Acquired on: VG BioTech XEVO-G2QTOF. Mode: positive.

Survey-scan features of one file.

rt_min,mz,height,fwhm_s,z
4.10,85.028,1.2e2,1,-
4.10,450.116,8.5e1,3,-
4.11,287.055,3.2e3,3,1
4.11,449.106,5.4e2,3,-
4.11,596.171,1.7e2,3,-
4.11,450.103,1.6e2,2,-
4.11,129.053,1.0e2,3,-
4.11,147.067,7.1e1,3,-
4.12,129.048,5.5e1,3,-
4.15,595.163,1.4e2,1,-
4.20,595.170,1.2e3,3,1
4.20,85.028,1.9e2,3,-
4.21,287.055,6.8e3,3,1
4.21,449.105,9.3e2,3,-
4.21,129.055,2.2e2,3,-
4.23,451.120,5.9e1,4,-
4.55,135.118,1.4e2,2,-
4.55,109.102,8.4e1,3,-
4.60,404.186,1.9e2,3,-
4.61,283.171,1.2e2,2,-
4.61,171.080,8.1e1,1,-
4.61,590.277,5.0e2,2,-
4.61,169.089,1.0e2,1,-
4.62,169.083,1.7e2,1,-
4.62,572.262,1.6e2,2,-
4.62,173.096,1.1e2,1,-
4.62,590.299,1.5e2,3,-
4.62,171.083,1.4e2,2,-
4.62,609.294,1.2e2,2,-
4.63,572.253,5.6e1,2,-
4.80,128.949,2.9e1,1,-
4.82,130.964,2.5e1,1,-
4.87,135.116,2.0e2,3,-
4.87,119.084,9.6e1,2,-
4.88,109.102,9.3e1,2,-
4.88,211.168,5.4e2,3,-
4.89,459.225,2.2e2,2,-
4.89,193.159,1.8e2,3,-
4.89,109.099,1.2e2,2,-
4.89,119.082,5.1e1,1,-
4.90,119.089,4.6e1,3,-
4.96,793.330,5.6e1,4,-
4.97,811.336,3.9e2,3,1
4.97,792.338,2.3e2,3,-
4.97,792.351,2.1e2,3,-
4.97,477.206,5.5e1,3,-
4.97,810.345,1.1e3,2,1
5.04,754.328,1.0e2,2,-
5.23,283.172,1.9e2,2,-
5.24,590.282,9.0e2,3,-
5.24,169.085,4.7e2,3,-
5.24,301.183,3.9e2,3,-
5.24,122.027,3.8e2,3,-
5.24,283.167,1.2e2,3,-
5.24,173.090,5.0e1,2,-
5.25,608.294,1.1e3,3,-
5.25,422.202,1.1e3,3,-
5.25,590.274,8.7e2,3,-
5.25,301.178,3.8e2,3,-
5.25,610.306,5.6e1,3,-
5.26,265.162,1.1e2,2,-
5.26,265.148,7.3e1,3,-
5.26,283.183,5.9e1,3,-
5.26,302.187,1.2e2,3,-
5.26,404.206,3.1e1,3,-
5.28,461.216,1.7e2,4,-
5.29,794.353,3.7e3,3,1
5.29,145.059,3.2e2,4,-
5.29,778.359,8.3e1,3,-
5.29,630.298,3.5e1,3,-
5.30,701.322,7.2e1,4,-
5.37,739.311,1.8e2,2,-
5.37,737.332,2.5e3,3,-
5.37,739.333,4.5e2,3,1
5.37,720.333,2.6e2,1,-
5.38,720.320,3.0e2,3,1
5.38,217.080,2.5e2,3,-
5.38,251.071,1.5e2,1,-
5.38,122.028,1.1e2,1,-
5.38,130.050,6.0e1,3,-
5.39,169.085,1.1e2,3,-
5.41,301.188,4.3e1,2,-
5.48,285.186,7.0e1,2,-
5.50,592.296,1.9e2,2,-
5.57,125.096,1.1e2,5,-
5.62,123.081,2.3e2,5,-
5.62,169.084,1.4e2,5,-
5.70,130.968,2.2e1,3,-
5.85,531.202,1.7e2,8,-
5.86,125.091,1.1e2,7,-
5.86,151.073,7.2e1,4,-
5.86,433.222,4.2e1,4,-
5.86,191.106,3.9e1,7,-
5.88,169.085,1.8e3,6,1
5.88,567.227,1.7e3,6,1
5.88,125.095,3.0e2,5,-
5.88,123.080,2.0e2,7,-
5.88,173.099,4.0e1,6,-
5.91,107.087,3.9e1,6,-
5.92,301.182,4.0e1,5,-
5.97,568.226,9.6e1,1,-
6.05,123.079,7.5e1,4,-
6.26,123.078,1.3e2,5,-
6.27,123.082,1.7e2,3,-
6.28,169.090,8.9e1,2,-
6.90,265.160,4.0e2,3,-
6.90,937.504,1.1e2,2,-
6.90,170.092,6.6e1,4,-
6.91,973.530,1.5e3,4,1
6.91,433.238,3.7e2,3,-
6.91,284.173,2.2e2,4,-
6.92,169.085,6.1e2,4,-
6.92,451.244,1.9e2,4,-
6.94,976.535,4.9e1,4,-
10.91,109.099,4.9e1,6,-
11.10,621.271,6.1e3,3,1
11.10,533.264,4.3e2,3,-
11.12,561.250,1.0e3,3,-
11.12,620.259,2.5e2,3,-
11.12,562.232,1.2e2,3,-
11.12,624.281,9.8e1,5,-
11.19,461.228,1.5e2,2,-
11.19,592.255,1.2e2,3,-
11.20,593.277,4.8e3,3,1
11.20,533.254,4.9e2,3,-
11.20,433.236,7.9e1,3,-
11.30,147.929,1.1e2,5,-
11.33,108.904,1.2e2,4,-
11.35,149.932,2.3e2,6,-
11.40,549.271,3.1e2,3,-
11.40,433.240,1.3e2,3,-
11.40,459.217,1.1e2,4,-
11.40,576.273,4.3e1,5,-
11.42,607.293,2.1e4,4,1
11.42,547.271,3.8e3,4,-
11.42,461.238,4.5e2,4,-
11.42,460.220,4.0e2,4,-
11.42,473.230,2.6e2,4,-
11.42,461.219,2.3e2,4,-
11.42,474.246,8.0e1,4,-
11.42,578.249,6.4e1,4,-
11.42,492.262,4.6e1,4,-
11.45,505.264,3.5e1,4,-
11.58,787.476,5.2e2,7,-
11.62,785.460,5.1e3,7,1
11.63,788.466,2.8e2,8,1
11.71,788.625,2.0e1,4,-
11.85,816.494,2.6e2,3,1
11.86,813.493,3.2e3,7,1
11.92,813.418,2.7e1,5,-
11.96,815.484,2.8e2,2,-
12.18,147.930,2.0e2,7,-
12.19,149.932,1.6e2,8,-
12.28,108.905,8.1e1,7,-
12.39,106.903,6.3e1,6,-
12.43,147.930,1.5e2,14,-
12.43,149.931,2.0e2,4,-
12.43,85.080,2.8e1,3,-
12.50,108.905,5.2e1,6,-
12.59,147.929,2.1e2,7,-
12.68,149.927,1.3e2,3,-
12.68,147.928,1.3e2,4,-
13.40,97.968,5.4e1,4,-
13.75,97.969,3.9e1,6,-
13.98,97.970,5.7e1,5,-
14.36,97.969,4.2e1,3,-
14.75,97.968,2.9e1,5,-
